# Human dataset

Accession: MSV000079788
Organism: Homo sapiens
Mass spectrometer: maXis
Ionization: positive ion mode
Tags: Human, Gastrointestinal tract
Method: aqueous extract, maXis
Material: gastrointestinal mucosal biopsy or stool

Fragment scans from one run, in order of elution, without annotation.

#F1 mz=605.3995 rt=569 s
{"peakList": [[104.102, 3], [124.935, 3], [133.080, 3], [139.996, 2], [149.020, 3], [167.007, 2], [168.142, 2], [180.974, 3], [210.951, 2], [218.086, 3], [239.231, 4], [250.858, 3], [265.945, 3], [267.995, 4], [284.032, 3], [301.133, 4], [302.135, 4], [312.872, 4], [321.231, 3], [322.000, 3], [322.999, 3], [326.102, 3], [329.210, 3], [333.941, 2], [341.286, 4], [344.112, 3], [344.373, 3], [369.095, 3], [385.258, 3], [409.107, 3], [455.082, 2], [511.610, 3], [517.232, 2], [525.273, 3], [538.051, 3], [605.400, 100]]}

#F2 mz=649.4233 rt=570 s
{"peakList": [[110.086, 4], [112.082, 4], [184.066, 12], [227.907, 4], [246.071, 4], [267.152, 4], [272.123, 4], [279.049, 6], [281.128, 4], [286.805, 4], [289.978, 4], [291.158, 4], [294.061, 4], [294.276, 5], [302.306, 4], [303.929, 4], [304.941, 4], [314.974, 4], [327.658, 4], [335.108, 5], [344.986, 4], [359.169, 4], [388.820, 4], [450.721, 5], [451.202, 4], [457.289, 4], [464.021, 4], [479.686, 4], [495.942, 4], [528.060, 4], [528.714, 4], [551.048, 4], [589.404, 4], [622.022, 4], [622.988, 4], [649.425, 100]]}

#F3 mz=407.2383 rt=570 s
{"peakList": [[48.919, 8], [112.998, 42], [113.020, 8], [128.948, 10], [132.095, 7], [133.057, 8], [152.051, 8], [153.124, 9], [159.975, 6], [163.027, 7], [169.018, 100], [188.010, 7], [197.030, 7], [211.974, 8], [214.930, 7], [244.917, 7], [252.031, 6], [254.987, 8], [257.829, 6], [265.128, 7], [283.017, 7], [290.764, 6], [293.046, 8], [309.768, 7], [310.969, 7], [321.869, 6], [324.886, 7], [324.972, 7], [326.310, 7], [333.182, 8], [334.243, 8], [354.794, 6], [354.887, 8], [365.127, 9], [385.722, 7], [401.153, 7]]}

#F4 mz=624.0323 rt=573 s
{"peakList": [[125.991, 1], [289.942, 1], [331.954, 1], [351.959, 2], [393.969, 3], [413.977, 2], [415.970, 2], [455.986, 3], [475.993, 3], [477.987, 5], [540.006, 12], [541.007, 2], [558.015, 5], [622.029, 100], [624.032, 3]]}

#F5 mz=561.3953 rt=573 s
{"peakList": [[66.025, 3], [95.050, 3], [98.099, 4], [104.968, 4], [122.039, 3], [138.093, 4], [164.929, 4], [184.071, 6], [188.914, 3], [197.948, 3], [198.908, 3], [200.054, 3], [201.936, 4], [209.969, 5], [214.018, 3], [221.077, 3], [245.089, 3], [245.977, 4], [264.979, 5], [274.854, 3], [278.921, 4], [284.994, 4], [288.903, 3], [333.989, 3], [341.294, 3], [347.832, 3], [361.370, 3], [374.728, 3], [375.406, 4], [377.191, 4], [417.243, 3], [433.273, 4], [479.238, 4], [480.273, 3], [546.146, 3], [561.396, 100]]}

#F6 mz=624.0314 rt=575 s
{"peakList": [[269.936, 1], [289.943, 1], [331.952, 2], [351.959, 1], [393.969, 3], [413.976, 2], [415.973, 1], [455.986, 2], [475.993, 3], [477.988, 5], [540.005, 12], [541.007, 2], [558.015, 4], [622.029, 100], [624.033, 3]]}

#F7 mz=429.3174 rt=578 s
{"peakList": [[113.000, 5], [124.099, 3], [132.116, 3], [133.932, 3], [149.025, 3], [158.957, 2], [158.999, 2], [169.025, 7], [170.040, 3], [172.042, 3], [187.153, 4], [189.001, 3], [193.015, 2], [198.001, 3], [200.819, 3], [203.944, 2], [220.956, 3], [221.089, 3], [239.060, 3], [255.069, 3], [256.885, 4], [257.054, 3], [264.966, 2], [270.155, 3], [273.880, 3], [284.038, 2], [311.169, 2], [314.284, 5], [315.275, 5], [324.327, 3], [336.181, 4], [339.237, 3], [406.163, 3], [407.045, 3], [419.063, 3], [429.318, 100]]}

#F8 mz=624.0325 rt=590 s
{"peakList": [[289.942, 1], [331.952, 2], [351.959, 1], [393.970, 3], [413.976, 2], [415.972, 2], [455.987, 3], [457.981, 1], [475.992, 4], [477.988, 4], [540.005, 12], [541.006, 1], [558.016, 4], [622.029, 100], [624.034, 2]]}

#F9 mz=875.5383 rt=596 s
{"peakList": [[95.085, 4], [112.999, 21], [151.158, 4], [152.059, 5], [158.069, 6], [169.026, 100], [169.058, 5], [170.027, 9], [186.979, 5], [187.038, 11], [195.111, 4], [201.121, 6], [239.145, 4], [239.239, 4], [243.134, 6], [276.045, 4], [312.050, 4], [313.273, 64], [314.275, 11], [339.289, 70], [340.292, 16], [341.297, 7], [407.252, 21], [428.380, 5], [433.270, 38], [434.274, 8], [444.513, 4], [447.250, 8], [448.250, 8], [510.312, 4], [545.320, 4], [552.183, 4], [602.029, 4], [619.320, 4], [627.842, 5], [668.998, 4]]}

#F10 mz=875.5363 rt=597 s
{"peakList": [[113.002, 6], [123.082, 4], [123.113, 7], [129.106, 4], [133.089, 5], [149.129, 5], [169.025, 100], [169.052, 5], [170.027, 7], [171.027, 6], [187.035, 14], [187.104, 4], [189.043, 4], [227.118, 5], [247.242, 6], [313.271, 47], [313.389, 4], [314.274, 18], [315.126, 5], [339.288, 69], [339.348, 5], [340.296, 11], [341.292, 4], [407.252, 26], [408.271, 4], [433.273, 13], [434.271, 6], [447.245, 10], [448.247, 5], [473.265, 5], [489.276, 5], [538.139, 4], [553.894, 4], [679.170, 5], [822.790, 5], [869.265, 5]]}

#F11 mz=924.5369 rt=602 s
{"peakList": [[114.028, 2], [121.090, 2], [134.983, 3], [159.091, 2], [170.128, 2], [209.015, 2], [213.091, 2], [213.155, 2], [221.051, 2], [245.133, 2], [294.191, 2], [301.142, 3], [316.193, 2], [339.226, 2], [339.293, 4], [342.139, 2], [351.939, 3], [358.241, 2], [377.967, 2], [379.287, 3], [434.263, 3], [437.221, 2], [460.887, 2], [460.956, 2], [471.223, 2], [473.263, 100], [474.267, 18], [475.267, 10], [487.755, 2], [504.190, 2], [534.268, 2], [650.059, 2], [689.262, 2], [702.122, 2], [761.370, 2], [922.012, 3]]}

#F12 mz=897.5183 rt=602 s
{"peakList": [[62.033, 5], [95.086, 5], [113.000, 14], [128.114, 5], [129.101, 10], [134.980, 9], [139.052, 5], [159.090, 7], [169.025, 95], [170.069, 5], [187.037, 13], [189.070, 5], [247.243, 6], [265.257, 17], [313.280, 6], [316.134, 5], [334.134, 5], [337.913, 5], [339.287, 100], [340.290, 22], [379.276, 5], [385.174, 5], [412.231, 5], [429.772, 5], [433.270, 34], [447.248, 43], [447.318, 5], [448.252, 10], [449.256, 7], [457.850, 5], [459.238, 5], [471.238, 5], [473.260, 66], [474.263, 11], [595.152, 8], [798.231, 6]]}
